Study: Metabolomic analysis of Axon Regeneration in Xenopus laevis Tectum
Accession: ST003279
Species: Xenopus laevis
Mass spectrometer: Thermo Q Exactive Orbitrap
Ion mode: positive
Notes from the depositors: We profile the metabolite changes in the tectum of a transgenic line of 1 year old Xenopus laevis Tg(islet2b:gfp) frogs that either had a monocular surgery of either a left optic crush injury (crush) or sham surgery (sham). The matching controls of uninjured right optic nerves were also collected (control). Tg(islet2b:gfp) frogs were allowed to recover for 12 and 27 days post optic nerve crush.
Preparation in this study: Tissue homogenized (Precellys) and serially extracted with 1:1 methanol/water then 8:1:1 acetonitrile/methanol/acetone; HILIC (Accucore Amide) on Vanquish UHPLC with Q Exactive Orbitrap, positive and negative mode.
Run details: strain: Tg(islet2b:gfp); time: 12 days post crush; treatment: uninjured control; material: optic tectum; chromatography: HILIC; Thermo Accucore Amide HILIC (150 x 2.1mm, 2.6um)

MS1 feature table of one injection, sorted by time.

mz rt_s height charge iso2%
106.0458 781 3.1e5 - -
353.1443 781 2.9e5 1 -
87.1002 781 2.8e5 - -
111.0918 781 2.8e5 - -
300.3252 781 2.8e5 1 -
167.1539 781 2.8e5 1 19
116.1070 781 2.7e5 - -
263.0881 781 2.5e5 1 -
349.1823 781 2.5e5 1 -
337.1454 781 2.0e5 1 -
155.1441 781 2.0e5 - -
324.1502 781 1.9e5 1 -
255.1559 781 1.9e5 - -
196.2055 781 1.7e5 1 -
393.2084 781 1.7e5 1 -
100.1123 781 1.7e5 - -
81.0452 781 1.6e5 - -
226.9509 781 1.6e5 - -
365.1562 781 1.6e5 1 -
130.1588 781 1.5e5 1 -
132.1017 781 1.4e5 - -
493.3124 781 1.3e5 - -
437.2346 781 1.3e5 - -
296.2940 781 1.3e5 1 -
125.1072 781 1.3e5 - -
409.1822 781 1.3e5 - -
331.2081 781 1.3e5 - -
277.1133 781 1.3e5 1 -
453.2084 781 1.2e5 - -
625.3906 781 1.2e5 1 -
123.0790 781 1.2e5 - -
346.3094 781 1.2e5 1 -
321.1301 781 1.2e5 - -
532.3829 781 1.1e5 1 -
620.4350 781 1.1e5 1 -
202.1796 781 1.1e5 - -
121.0162 781 1.1e5 - -
581.3644 781 1.1e5 - -
81.9883 781 1.1e5 - -
308.2421 781 1.1e5 1 -
139.1227 781 1.1e5 - -
537.3384 781 1.0e5 - -
205.1905 781 1.0e5 - -
215.1248 781 1.0e5 - -
344.2269 781 1.0e5 - -
481.2607 781 1.0e5 - -
576.4089 781 1.0e5 1 -
97.0763 781 1.0e5 - -
597.3382 781 9.7e4 1 -
641.3644 781 9.7e4 1 -
318.2913 781 9.6e4 - -
497.2344 781 9.1e4 - -
119.1179 781 9.1e4 - -
342.3357 781 8.9e4 1 -
388.2530 781 8.9e4 - -
106.0864 781 8.5e4 - -
553.3122 781 8.5e4 1 -
330.3145 781 8.5e4 - -
226.0115 781 8.5e4 - -
664.4611 781 8.4e4 - -
182.1899 781 8.4e4 1 -
74.0969 784 2.7e5 - -
332.3301 786 1.0e6 1 2
83.0608 786 8.2e5 - -
88.1124 786 8.1e5 1 -
102.1279 786 7.6e5 1 -
203.1749 786 7.4e5 1 -
273.1663 786 7.0e5 1 -
298.3095 786 5.9e5 1 -
113.1074 786 5.7e5 1 -
352.1813 786 5.5e5 1 -
304.2989 786 5.3e5 1 -
282.3146 786 4.8e5 1 -
79.9902 786 4.8e5 - -
146.1172 786 4.7e5 - -
279.0925 786 4.6e5 1 -
256.2990 786 3.6e5 1 -
313.1975 786 2.9e5 1 -
305.1561 786 2.9e5 - -
300.3251 786 2.7e5 1 -
217.1041 786 2.7e5 - -
167.1539 786 2.6e5 1 22
261.1301 786 2.6e5 1 -
324.1501 786 2.6e5 1 -
360.3612 786 2.4e5 1 -
263.0881 786 2.4e5 1 -
353.1442 786 2.0e5 1 -
337.1453 786 1.9e5 - -
116.1070 786 1.9e5 - -
349.1821 786 1.9e5 - -
144.9818 786 1.9e5 - -
103.0949 786 1.7e5 - -
95.0607 786 1.6e5 - -
255.1559 786 1.6e5 - -
155.1441 786 1.4e5 - -
132.1017 786 1.4e5 1 11
205.1905 786 1.4e5 - -
215.1248 786 1.4e5 1 -
346.3093 786 1.4e5 1 -
277.1132 786 1.3e5 1 -
111.0917 786 1.3e5 - -
196.2055 786 1.2e5 1 -
296.2939 786 1.2e5 1 -
331.2080 786 1.2e5 1 -
81.0452 786 1.2e5 - -
393.2082 786 1.2e5 - -
576.4088 786 1.1e5 1 -
365.1561 786 1.1e5 - -
453.2082 786 1.1e5 - -
409.1821 786 1.1e5 - -
119.1178 786 1.0e5 - -
130.1588 786 1.0e5 - -
226.9508 786 9.9e4 - -
123.0790 786 9.4e4 - -
342.3356 786 9.4e4 1 -
330.3144 786 8.9e4 - -
493.3120 786 8.9e4 1 -
125.1072 786 8.8e4 - -
312.2887 786 8.7e4 - -
100.1123 786 8.6e4 - -
620.4350 786 8.5e4 1 -
388.2528 786 8.3e4 - -
308.2421 786 8.3e4 - -
102.0914 790 4.4e5 - -
105.0424 791 6.2e5 - -
105.1105 793 3.8e5 1 -
83.0608 793 2.3e5 1 -
79.9901 793 1.2e5 - -
86.0968 794 1.2e6 1 -
88.1124 794 3.6e5 1 -
352.1813 794 3.5e5 1 2
332.3300 794 3.1e5 1 3
279.0925 794 2.9e5 1 -
203.1749 794 2.9e5 1 -
298.3095 794 2.4e5 1 4
273.1663 794 2.0e5 1 -
113.1073 794 2.0e5 - -
146.1172 794 1.9e5 1 -
282.3146 794 1.8e5 1 7
304.2989 794 1.7e5 1 3
324.1501 794 1.7e5 1 -
144.9818 794 1.6e5 1 48
118.1226 794 1.4e5 1 -
256.2990 794 1.2e5 1 -
300.3251 794 1.0e5 1 -
167.1538 794 9.2e4 1 17
263.0881 794 9.2e4 1 -
360.3612 794 8.9e4 1 -
313.1974 794 8.8e4 1 -
205.1905 794 8.5e4 1 -
83.0608 797 9.7e4 - -
74.0969 804 4.4e5 - -
102.0915 804 2.2e5 - -
74.0969 806 4.2e5 - -
102.0915 807 2.1e5 - -
74.0969 816 9.0e5 - -
102.0915 816 5.0e5 - -
83.0608 816 8.7e4 - -
102.0916 818 1.2e6 - -
102.1279 818 2.5e5 - -
88.1124 821 6.1e5 1 -
102.1279 821 3.5e5 1 5
332.3300 821 3.1e5 1 2
83.0608 821 2.5e5 1 -
298.3095 821 2.3e5 1 2
113.1074 821 1.9e5 - -
352.1813 821 1.8e5 1 3
273.1663 821 1.8e5 1 -
304.2989 821 1.5e5 - -
79.9902 821 1.4e5 - -
75.1003 821 1.3e5 - -
167.1538 821 1.1e5 1 21
256.2990 821 1.1e5 1 -
95.0607 821 1.0e5 - -
305.1561 821 9.7e4 - -
353.1442 821 9.2e4 1 -
261.1301 821 8.5e4 1 -
111.0917 821 8.5e4 1 -
263.0881 821 8.4e4 1 7
217.1040 821 8.3e4 - -
102.0916 825 8.2e5 - -
105.0425 825 6.2e5 - -
102.0915 833 2.5e5 - -
83.0608 835 2.1e5 - -
75.1003 835 2.0e5 - -
118.1227 835 1.8e5 - -
87.1002 835 1.8e5 - -
95.0607 835 1.5e5 - -
103.0950 835 1.4e5 - -
167.1539 835 1.3e5 1 21
353.1442 835 1.2e5 1 -
409.1823 835 8.5e4 1 -
273.1664 838 2.7e5 1 -
261.1301 838 1.3e5 - -
217.1041 838 1.2e5 1 -
313.1975 838 1.0e5 1 -
352.1813 839 3.5e5 1 -
203.1749 839 3.3e5 1 -
279.0924 839 2.7e5 1 -
304.2989 839 2.0e5 1 3
